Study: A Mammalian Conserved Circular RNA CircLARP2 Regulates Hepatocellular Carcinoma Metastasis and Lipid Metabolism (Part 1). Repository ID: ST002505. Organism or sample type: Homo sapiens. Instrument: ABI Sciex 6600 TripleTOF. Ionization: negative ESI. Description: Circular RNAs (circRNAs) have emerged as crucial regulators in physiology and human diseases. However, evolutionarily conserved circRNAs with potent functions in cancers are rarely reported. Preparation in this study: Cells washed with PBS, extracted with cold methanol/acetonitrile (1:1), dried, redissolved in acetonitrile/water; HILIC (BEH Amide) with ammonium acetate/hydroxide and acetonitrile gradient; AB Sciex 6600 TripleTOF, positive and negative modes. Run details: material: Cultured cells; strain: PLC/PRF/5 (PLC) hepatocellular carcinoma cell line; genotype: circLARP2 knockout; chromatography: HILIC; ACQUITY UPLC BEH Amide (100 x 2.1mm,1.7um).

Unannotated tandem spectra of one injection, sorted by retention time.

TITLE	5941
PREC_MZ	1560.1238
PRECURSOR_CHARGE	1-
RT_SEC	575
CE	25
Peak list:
1392.6816 (1), 1164.1086 (1), 986.6821 (1), 802.5634 (4), 743.5401 (3), 742.5428 (100), 669.1857 (1), 546.4393 (2),
506.3295 (2), 480.3157 (2), 478.2981 (3), 430.5797 (1), 355.6195 (1), 281.2496 (65), 279.2339 (28), 259.0388 (1),
255.2341 (13), 254.2209 (2), 253.2180 (69), 168.0429 (2), 98.8134 (1), 78.9578 (1)

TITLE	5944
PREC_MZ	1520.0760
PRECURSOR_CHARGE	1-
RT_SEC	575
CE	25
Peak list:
1111.6847 (3), 895.2354 (4), 788.5279 (75), 762.5087 (5), 700.5075 (4), 674.4843 (4), 673.4872 (5), 478.2958 (13),
417.2426 (4), 327.2344 (100), 301.2195 (3), 283.2432 (35), 282.2494 (3), 281.2497 (78), 255.2335 (8), 241.5408 (3),
229.1962 (5), 196.0383 (3), 152.9951 (8), 140.0111 (5), 94.9696 (3), 78.9581 (7)

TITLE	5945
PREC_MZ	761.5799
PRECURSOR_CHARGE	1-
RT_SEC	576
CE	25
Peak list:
701.5641 (64), 674.4877 (100), 673.4877 (9), 438.2724 (12), 437.2695 (8), 420.2618 (23), 419.2584 (21), 418.2443 (8),
417.2427 (7), 410.2408 (12), 409.2371 (14), 392.2309 (31), 391.2271 (35), 390.2142 (6), 284.2687 (31), 283.2661 (40),
282.2533 (20), 281.2498 (27), 256.2372 (39), 255.2339 (64), 254.2219 (10), 253.2184 (16), 251.2026 (4), 168.0430 (12),
153.9989 (6), 152.9955 (78), 96.9687 (6), 78.9582 (42)

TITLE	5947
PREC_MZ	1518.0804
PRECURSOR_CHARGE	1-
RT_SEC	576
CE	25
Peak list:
1504.1890 (15), 786.5308 (30), 760.5167 (62), 699.4982 (59), 673.4847 (100), 437.2717 (12), 435.2563 (23), 417.2444 (51),
409.2426 (12), 391.2278 (42), 353.6633 (14), 326.3593 (11), 314.4006 (11), 283.2661 (46), 281.2492 (92), 255.2334 (52),
253.2192 (24), 186.5350 (11), 152.9952 (59), 124.5825 (10), 120.1408 (12), 86.6336 (11), 78.9583 (37)

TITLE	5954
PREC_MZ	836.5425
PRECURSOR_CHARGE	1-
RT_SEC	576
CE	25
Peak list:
836.5466 (18), 776.5550 (74), 775.5521 (5), 749.5161 (58), 466.3236 (8), 465.3222 (15), 465.2444 (14), 464.3203 (9),
448.3099 (2), 447.3098 (6), 446.3090 (3), 437.2693 (26), 419.2587 (58), 329.2461 (53), 328.2378 (61), 327.2343 (51),
301.2186 (5), 285.2509 (10), 284.2469 (20), 283.2679 (100), 281.2509 (3), 255.2346 (4), 230.1995 (3), 229.1967 (5),
168.0432 (2), 152.9956 (59), 96.9691 (4), 78.9582 (30)

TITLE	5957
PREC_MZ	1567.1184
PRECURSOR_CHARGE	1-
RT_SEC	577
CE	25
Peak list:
1406.6626 (6), 1210.3330 (5), 775.5509 (65), 774.5479 (49), 717.5306 (45), 716.5259 (44), 632.8166 (6), 480.3176 (7),
464.3186 (14), 328.2384 (17), 327.2346 (66), 301.8975 (11), 284.2494 (6), 283.2427 (24), 278.3378 (7), 256.2368 (9),
255.2343 (27), 254.2220 (19), 253.2181 (100), 216.6347 (5), 165.9688 (5), 90.8867 (5), 78.9584 (5)

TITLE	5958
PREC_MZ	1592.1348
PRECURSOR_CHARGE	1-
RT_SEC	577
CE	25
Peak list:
1255.5502 (3), 1227.1960 (4), 1226.8329 (4), 1138.4408 (4), 1138.1066 (3), 887.5593 (6), 775.5514 (7), 774.5476 (100),
743.5395 (4), 742.5427 (88), 716.5245 (4), 567.4307 (3), 564.6004 (3), 464.3178 (19), 327.2343 (81), 283.2433 (29),
281.2498 (45), 279.2340 (59), 255.2342 (25), 253.2178 (42), 229.1973 (4), 220.3274 (3), 168.0432 (3), 127.3302 (3),
121.7366 (2), 104.6193 (3), 88.7237 (3), 78.9581 (4)

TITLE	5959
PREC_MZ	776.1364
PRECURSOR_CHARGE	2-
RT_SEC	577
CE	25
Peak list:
716.5271 (78), 480.3106 (7), 478.2945 (1), 462.3015 (1), 301.9464 (3), 281.2495 (2), 255.2338 (34), 253.2181 (100),
227.2030 (2), 224.0688 (1), 168.0427 (2)

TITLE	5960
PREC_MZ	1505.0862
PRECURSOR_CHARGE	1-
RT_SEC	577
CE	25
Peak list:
747.5186 (100), 746.5181 (31), 687.5494 (44), 570.8562 (8), 462.3010 (13), 444.2908 (12), 378.7980 (7), 315.3172 (9),
302.2208 (26), 301.9673 (13), 301.2185 (73), 281.2498 (78), 257.2285 (16), 255.2335 (32), 253.2175 (17), 234.8896 (8),
150.6286 (7), 122.3020 (7), 107.5752 (7), 77.4290 (7)

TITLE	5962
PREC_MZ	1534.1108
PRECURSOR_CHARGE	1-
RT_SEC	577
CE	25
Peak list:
802.5712 (3), 776.5530 (2), 774.5556 (2), 743.5407 (2), 742.5427 (64), 717.5305 (1), 716.5264 (60), 506.3298 (2),
480.3128 (7), 478.2939 (2), 462.2987 (1), 327.2365 (2), 281.2497 (30), 280.2373 (1), 279.2339 (41), 255.2339 (44),
254.2227 (1), 253.2181 (100), 224.0696 (2), 168.0436 (4)

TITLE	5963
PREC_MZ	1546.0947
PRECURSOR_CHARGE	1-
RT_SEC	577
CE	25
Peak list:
788.5290 (81), 700.5016 (6), 542.4906 (5), 478.2997 (15), 346.9941 (5), 327.2764 (7), 327.2344 (100), 303.2365 (5),
301.9465 (6), 283.2445 (39), 281.2827 (7), 281.2498 (91), 254.7479 (5), 242.6960 (5), 227.0888 (5), 213.7395 (14),
213.7167 (6), 196.0387 (4), 152.9965 (9), 99.1232 (4), 92.3525 (4), 91.5575 (4), 84.3606 (4), 82.2889 (4),
78.9584 (10), 76.1103 (4)

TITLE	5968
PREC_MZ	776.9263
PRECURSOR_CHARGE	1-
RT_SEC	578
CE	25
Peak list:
717.5294 (6), 716.5266 (25), 480.3124 (5), 281.2493 (2), 256.2361 (3), 255.2337 (34), 254.2213 (8), 253.2180 (100),
227.2018 (2), 224.0695 (1), 168.0432 (3)

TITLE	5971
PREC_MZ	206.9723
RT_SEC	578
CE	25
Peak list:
206.9730 (47), 162.9827 (100), 118.9923 (14), 104.0801 (2), 80.0514 (2)

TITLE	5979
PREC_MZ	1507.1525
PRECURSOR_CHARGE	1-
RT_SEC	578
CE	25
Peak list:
749.5845 (1), 748.5316 (1), 742.5440 (7), 716.5279 (2), 690.5651 (4), 689.5635 (100), 281.2503 (4), 279.2346 (6),
255.2323 (3), 253.2181 (5), 168.0428 (7), 78.9582 (3)

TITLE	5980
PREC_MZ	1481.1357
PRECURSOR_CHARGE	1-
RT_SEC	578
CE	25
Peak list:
899.7701 (2), 716.5243 (7), 690.5649 (2), 689.5630 (100), 583.6840 (2), 278.8631 (2), 255.2343 (5), 253.2178 (8),
223.8505 (2), 201.1318 (2), 169.1478 (2), 168.0432 (8), 83.8875 (3), 78.9583 (4)

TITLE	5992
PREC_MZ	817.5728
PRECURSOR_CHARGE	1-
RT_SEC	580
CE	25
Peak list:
689.5623 (8), 281.2471 (4), 223.8837 (4), 201.9068 (3), 130.9594 (3), 128.9289 (3), 112.9850 (100), 97.1331 (3)

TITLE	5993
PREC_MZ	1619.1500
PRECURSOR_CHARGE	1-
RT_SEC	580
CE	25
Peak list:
1140.9288 (13), 887.5732 (29), 861.5469 (52), 801.5669 (60), 800.5616 (59), 775.5529 (13), 743.5446 (35), 742.5483 (65),
490.3319 (20), 328.2393 (38), 327.2346 (100), 301.8837 (14), 283.2441 (32), 281.2490 (52), 280.7689 (11), 280.2357 (20),
279.2342 (91), 277.8572 (11), 255.2348 (33), 253.2191 (28), 241.0126 (16), 224.1389 (10), 120.4235 (11), 84.8840 (14)

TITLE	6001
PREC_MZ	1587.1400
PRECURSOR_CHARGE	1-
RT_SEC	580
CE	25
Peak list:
1169.1001 (4), 887.5715 (5), 769.5596 (30), 768.5577 (31), 743.5463 (33), 742.5439 (36), 282.2540 (12), 281.2498 (52),
280.2378 (26), 279.2342 (100), 256.2376 (3), 255.2345 (17), 254.2218 (5), 253.2182 (18), 168.0441 (3), 117.1201 (3),
79.9760 (3), 79.1987 (3)

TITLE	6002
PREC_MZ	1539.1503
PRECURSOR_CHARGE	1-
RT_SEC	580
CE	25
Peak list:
774.5453 (12), 689.5635 (100), 636.5052 (5), 496.0096 (4), 342.7183 (4), 327.2318 (10), 315.2838 (4), 255.2346 (6),
235.0510 (4), 212.0499 (4), 168.0433 (10), 146.6620 (3), 78.9582 (5), 75.5804 (4)

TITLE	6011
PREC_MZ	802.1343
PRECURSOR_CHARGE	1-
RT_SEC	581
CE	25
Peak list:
742.5432 (55), 510.3396 (1), 506.3283 (1), 480.3130 (4), 478.3026 (1), 382.8289 (1), 281.2497 (40), 279.2339 (100),
255.2337 (36), 255.2030 (1), 253.2180 (40), 253.1883 (2), 224.0699 (2), 168.0431 (4)

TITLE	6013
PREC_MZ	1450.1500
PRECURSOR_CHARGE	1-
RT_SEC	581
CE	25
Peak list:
1185.9312 (9), 998.0651 (8), 690.5684 (92), 689.5636 (100), 301.9479 (17), 202.2461 (7), 173.0812 (7), 168.0427 (15),
78.9578 (7)

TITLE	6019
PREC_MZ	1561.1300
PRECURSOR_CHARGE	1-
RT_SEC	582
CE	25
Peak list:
1137.1204 (2), 861.5574 (2), 803.5736 (3), 802.5600 (2), 801.5640 (4), 769.5620 (4), 768.5579 (4), 743.5465 (62),
742.5424 (71), 742.3905 (3), 717.5352 (4), 716.5278 (3), 481.3187 (3), 480.3133 (4), 327.2349 (3), 282.2536 (11),
281.2825 (3), 281.2495 (39), 280.2373 (23), 279.2337 (100), 256.2380 (8), 255.2624 (3), 255.2338 (39), 254.2208 (12),
253.2469 (3), 253.2178 (46), 224.0693 (3), 168.0437 (3)

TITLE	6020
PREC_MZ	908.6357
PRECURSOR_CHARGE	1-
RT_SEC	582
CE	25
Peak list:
862.6288 (100), 700.5762 (13), 682.5641 (11), 538.5217 (19), 520.9612 (3), 323.8747 (3), 255.2356 (5), 179.0556 (18),
161.0447 (15), 143.0349 (13), 139.0102 (3), 135.8683 (3), 131.0343 (5), 119.0343 (19), 113.0239 (21), 101.0237 (37),
95.0126 (3), 89.0236 (39), 87.0079 (5), 85.0285 (3)

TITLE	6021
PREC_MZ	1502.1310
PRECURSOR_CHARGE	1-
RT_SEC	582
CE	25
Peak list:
802.5634 (9), 742.5418 (100), 698.5632 (40), 536.5079 (14), 486.3007 (5), 480.3099 (6), 281.2500 (31), 279.2337 (78),
255.2343 (33), 253.2180 (38), 232.6764 (4), 224.0699 (4), 108.9288 (4), 103.6982 (4), 101.0239 (10), 89.0238 (5)

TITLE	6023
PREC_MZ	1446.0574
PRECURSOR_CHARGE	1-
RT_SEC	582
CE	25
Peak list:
1337.9397 (2), 746.5121 (3), 688.4954 (52), 688.3610 (3), 452.2792 (4), 301.2173 (3), 281.2495 (19), 255.2339 (32),
255.2067 (3), 253.2181 (100), 227.2020 (12), 196.0376 (2), 140.0108 (3), 137.8834 (1), 78.9579 (2)

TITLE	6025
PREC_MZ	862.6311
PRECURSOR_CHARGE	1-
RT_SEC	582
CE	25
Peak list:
802.5708 (100), 538.5214 (26), 491.3347 (21), 490.3309 (18), 329.2401 (41), 328.2377 (95), 327.2344 (78), 308.2697 (22),
307.2664 (31), 284.2422 (33), 283.2422 (25), 282.2531 (19), 281.2502 (30), 280.2371 (23), 279.2341 (29), 256.2376 (17),
255.2337 (32), 242.0161 (15), 241.0126 (83), 223.0016 (24), 179.0558 (26), 161.0455 (16), 152.9956 (35), 119.0343 (21),
113.0238 (25), 101.0236 (40), 89.0236 (46), 78.9582 (22)

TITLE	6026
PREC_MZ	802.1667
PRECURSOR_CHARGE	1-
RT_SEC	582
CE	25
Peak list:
742.5425 (58), 506.3286 (2), 486.3034 (1), 480.3132 (4), 478.2982 (3), 462.3018 (1), 281.2497 (42), 279.2340 (100),
255.2339 (40), 253.2182 (49), 224.0705 (2), 168.0433 (3), 146.9702 (1)

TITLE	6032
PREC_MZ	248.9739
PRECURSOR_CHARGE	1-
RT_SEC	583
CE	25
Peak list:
248.9741 (100)

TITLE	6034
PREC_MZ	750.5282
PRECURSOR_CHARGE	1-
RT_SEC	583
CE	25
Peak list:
690.5670 (100), 689.5636 (5), 303.2330 (1), 255.2342 (3), 227.2008 (3), 169.0463 (2), 168.0429 (20), 78.9582 (7)

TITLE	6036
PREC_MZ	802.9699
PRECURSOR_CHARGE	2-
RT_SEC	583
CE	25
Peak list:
743.5461 (36), 742.5430 (94), 653.0900 (1), 506.3264 (2), 481.3170 (1), 480.3090 (5), 478.2958 (2), 464.5860 (1),
462.3026 (2), 336.1091 (1), 301.9056 (1), 282.2523 (6), 281.2497 (45), 280.2373 (12), 279.2340 (100), 256.2369 (5),
255.2339 (37), 254.2201 (4), 253.2181 (46), 224.0698 (3), 168.0434 (4)

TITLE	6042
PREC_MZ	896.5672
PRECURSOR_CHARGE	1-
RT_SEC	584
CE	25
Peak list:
322.2098 (2), 279.2343 (3), 263.0872 (2), 129.8570 (2), 112.9850 (100)

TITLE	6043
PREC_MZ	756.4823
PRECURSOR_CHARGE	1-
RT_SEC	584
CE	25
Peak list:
688.4955 (33), 583.3708 (2), 452.2788 (5), 335.3069 (2), 293.2428 (2), 292.2382 (2), 291.2354 (3), 281.2502 (9),
256.2358 (2), 255.2341 (30), 253.2181 (100), 227.2015 (6), 196.0370 (2), 140.0114 (3)

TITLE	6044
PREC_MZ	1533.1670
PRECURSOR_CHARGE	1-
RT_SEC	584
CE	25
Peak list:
1377.7090 (3), 1192.2834 (3), 1171.3860 (3), 985.7409 (3), 965.5106 (3), 768.5610 (7), 690.5664 (4), 689.5635 (100),
618.7493 (3), 597.5699 (3), 390.5449 (3), 301.9538 (4), 292.1416 (3), 281.2495 (8), 279.2344 (9), 261.0060 (2),
255.2350 (3), 253.2173 (4), 218.4255 (2), 178.2913 (3), 168.0431 (8), 157.7305 (3), 108.1704 (2), 104.1050 (2),
78.9583 (5)

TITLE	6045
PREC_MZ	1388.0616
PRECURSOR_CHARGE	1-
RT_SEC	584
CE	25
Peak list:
688.4950 (45), 452.2833 (5), 443.9273 (4), 315.0534 (4), 308.2106 (4), 281.2502 (11), 267.3182 (4), 255.2342 (32),
253.2182 (100), 171.1269 (4), 89.9659 (4), 89.9245 (4)

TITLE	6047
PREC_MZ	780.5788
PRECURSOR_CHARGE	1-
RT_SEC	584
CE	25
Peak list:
720.5571 (56), 466.3339 (23), 419.2823 (8), 357.8495 (7), 303.2347 (29), 291.2343 (17), 281.2493 (19), 279.2332 (8),
271.2290 (100), 269.2500 (13), 255.2350 (33), 253.2181 (15)

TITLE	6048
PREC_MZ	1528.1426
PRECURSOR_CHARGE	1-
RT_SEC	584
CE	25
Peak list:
768.5576 (96), 710.3506 (13), 698.5643 (25), 536.5063 (18), 303.2346 (36), 301.8826 (19), 291.5616 (15), 281.2502 (48),
279.2339 (100), 255.2332 (24), 217.8371 (18), 134.9815 (12), 123.4324 (11)

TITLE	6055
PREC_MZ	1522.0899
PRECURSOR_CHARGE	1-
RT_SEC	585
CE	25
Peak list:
1204.9181 (2), 744.5493 (2), 738.5117 (46), 738.3660 (3), 704.5347 (2), 452.2789 (8), 303.2340 (100), 281.2519 (3),
259.2446 (6), 255.2337 (45), 253.2183 (7), 241.2184 (2), 220.5051 (1), 213.7450 (3), 213.7212 (3), 196.0376 (2),
189.1095 (1), 189.0893 (2), 140.0113 (2), 78.9581 (3)

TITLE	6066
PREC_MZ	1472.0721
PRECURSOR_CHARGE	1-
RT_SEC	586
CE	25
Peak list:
891.0876 (1), 788.7480 (1), 739.5184 (2), 714.5090 (9), 688.4953 (37), 452.2804 (4), 304.2384 (2), 303.2346 (2),
281.2493 (14), 255.2337 (27), 254.2237 (1), 253.2181 (100), 227.2014 (2), 196.0371 (1), 163.2028 (1), 140.0111 (3),
123.0478 (1), 78.9580 (2)

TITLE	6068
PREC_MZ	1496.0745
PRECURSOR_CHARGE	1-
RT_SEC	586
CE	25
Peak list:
1213.4896 (2), 851.2664 (2), 739.5316 (2), 738.5110 (53), 532.6058 (2), 452.2805 (9), 393.2727 (2), 304.2386 (2),
303.2341 (100), 301.9032 (3), 259.2444 (6), 255.2339 (45), 253.2182 (4), 196.0387 (2), 185.1473 (2), 145.0251 (1),
140.0115 (3), 78.9582 (3)

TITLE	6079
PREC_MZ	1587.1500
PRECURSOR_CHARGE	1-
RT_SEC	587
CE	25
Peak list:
769.5646 (33), 768.5582 (34), 743.5476 (35), 742.5491 (32), 531.9998 (4), 327.6862 (3), 327.3039 (4), 282.2531 (11),
281.2498 (49), 280.2370 (26), 279.2341 (100), 256.2375 (8), 255.2339 (23), 253.2175 (18), 168.0435 (5), 112.9852 (12),
104.7594 (3), 77.7863 (3)

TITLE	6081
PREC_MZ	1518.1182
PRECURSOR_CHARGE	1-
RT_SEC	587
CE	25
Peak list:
768.5559 (61), 674.5156 (54), 673.4813 (8), 464.3172 (9), 379.2978 (6), 303.2344 (7), 281.2507 (51), 279.2342 (72),
255.2333 (13), 233.8555 (6), 227.2022 (100), 212.4290 (6), 147.2172 (6)

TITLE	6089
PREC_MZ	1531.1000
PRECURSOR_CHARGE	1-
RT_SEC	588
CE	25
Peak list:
739.5154 (26), 738.5121 (26), 687.5478 (3), 678.0882 (4), 492.7695 (3), 471.1279 (3), 452.2815 (8), 446.7787 (3),
331.2074 (3), 327.2288 (3), 304.2374 (28), 303.2341 (100), 281.2502 (7), 259.2440 (6), 256.2384 (8), 255.2339 (39),
253.2184 (6), 178.2390 (3), 171.7543 (3), 140.0119 (5), 116.4857 (3), 104.9959 (3), 86.5256 (3), 78.9584 (5),
77.9762 (3)

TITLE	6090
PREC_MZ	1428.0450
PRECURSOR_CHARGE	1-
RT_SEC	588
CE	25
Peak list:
738.5095 (41), 694.5839 (2), 688.4947 (8), 452.2811 (9), 303.2338 (100), 259.2448 (5), 255.2622 (3), 255.2336 (41),
253.2172 (19), 196.0388 (2), 190.8266 (2), 140.0112 (3), 78.9585 (2)

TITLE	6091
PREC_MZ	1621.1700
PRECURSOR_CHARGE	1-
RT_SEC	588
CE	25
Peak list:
862.5542 (12), 777.5694 (53), 776.5617 (58), 769.5598 (54), 768.5505 (52), 466.3310 (11), 426.9392 (9), 328.2357 (16),
327.2334 (58), 283.2453 (25), 282.2545 (20), 281.2493 (70), 280.2383 (22), 279.2341 (100), 218.7164 (9), 193.7112 (9),
124.2149 (9), 77.1984 (8)

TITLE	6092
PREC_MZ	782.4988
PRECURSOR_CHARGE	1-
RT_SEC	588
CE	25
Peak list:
782.4944 (4), 714.5105 (30), 642.0723 (3), 478.2977 (2), 308.2445 (2), 292.2335 (2), 281.2495 (59), 253.2182 (100),
253.1883 (5), 178.9838 (2), 140.0114 (3)

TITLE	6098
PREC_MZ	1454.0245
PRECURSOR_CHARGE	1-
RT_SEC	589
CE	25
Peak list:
1329.4666 (4), 825.6331 (4), 764.5223 (26), 738.5096 (23), 714.5068 (21), 704.5262 (6), 688.4986 (5), 674.5184 (10),
524.6857 (3), 478.2952 (4), 452.2812 (6), 419.4958 (4), 389.0175 (3), 329.2499 (9), 303.2340 (100), 301.8983 (6),
281.2490 (42), 259.2451 (5), 255.2335 (39), 253.2180 (58), 241.2181 (6), 227.2021 (13), 196.0378 (4), 140.0115 (7),
109.9564 (3), 104.1251 (3), 78.9585 (3)

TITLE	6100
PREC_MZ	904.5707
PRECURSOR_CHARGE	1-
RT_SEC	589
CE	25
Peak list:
844.5962 (13), 666.0817 (3), 488.8313 (4), 357.2812 (6), 329.2488 (12), 321.9363 (3), 304.1665 (4), 281.2483 (15),
279.2333 (9), 253.2167 (7), 242.8402 (3), 222.2200 (3), 112.9849 (100)

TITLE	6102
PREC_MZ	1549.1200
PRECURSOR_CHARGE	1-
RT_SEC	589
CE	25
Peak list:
769.5648 (19), 768.5567 (13), 765.5294 (37), 764.5285 (30), 742.5428 (8), 704.5322 (10), 478.2953 (8), 459.1303 (8),
419.1959 (8), 332.2264 (8), 329.2506 (18), 304.2364 (31), 303.2340 (100), 301.9005 (11), 282.2536 (21), 281.2496 (73),
280.2376 (8), 279.2345 (27), 256.2367 (8), 255.2334 (29), 253.2178 (35), 241.2176 (27), 196.0383 (7), 159.9535 (7),
109.3753 (7), 102.3554 (7), 76.1778 (7), 76.1511 (6)

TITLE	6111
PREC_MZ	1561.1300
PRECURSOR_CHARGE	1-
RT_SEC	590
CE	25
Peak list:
769.5566 (18), 768.5558 (23), 743.5470 (55), 742.5448 (55), 420.4049 (17), 419.8941 (22), 308.0959 (18), 303.2321 (20),
301.9471 (55), 281.2489 (73), 280.2373 (23), 279.2333 (100), 256.2337 (18), 255.2336 (59), 253.2184 (71), 224.3954 (15),
202.8443 (16), 202.6301 (15), 153.4346 (14), 124.4513 (15), 112.9849 (30)

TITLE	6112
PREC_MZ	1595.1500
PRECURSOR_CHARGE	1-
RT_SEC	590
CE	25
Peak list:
872.5897 (16), 777.5684 (62), 776.5623 (51), 743.5446 (57), 742.5410 (71), 717.5179 (14), 389.2963 (15), 387.8757 (14),
328.2410 (22), 327.2353 (70), 283.2438 (24), 281.2504 (19), 280.2348 (22), 279.2338 (100), 255.2333 (60), 253.2179 (43),
211.7858 (12), 179.9069 (12), 176.9781 (12), 127.9882 (14), 112.9850 (28), 110.8028 (13), 92.3755 (13), 79.9422 (15),
75.0046 (12)

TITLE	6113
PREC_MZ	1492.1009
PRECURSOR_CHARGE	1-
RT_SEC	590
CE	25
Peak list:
1404.3365 (14), 742.5455 (64), 674.5173 (60), 472.9684 (12), 301.9499 (18), 279.2337 (65), 255.2332 (45), 253.2180 (28),
227.2020 (100), 192.1810 (11), 131.1419 (11), 85.1144 (14)
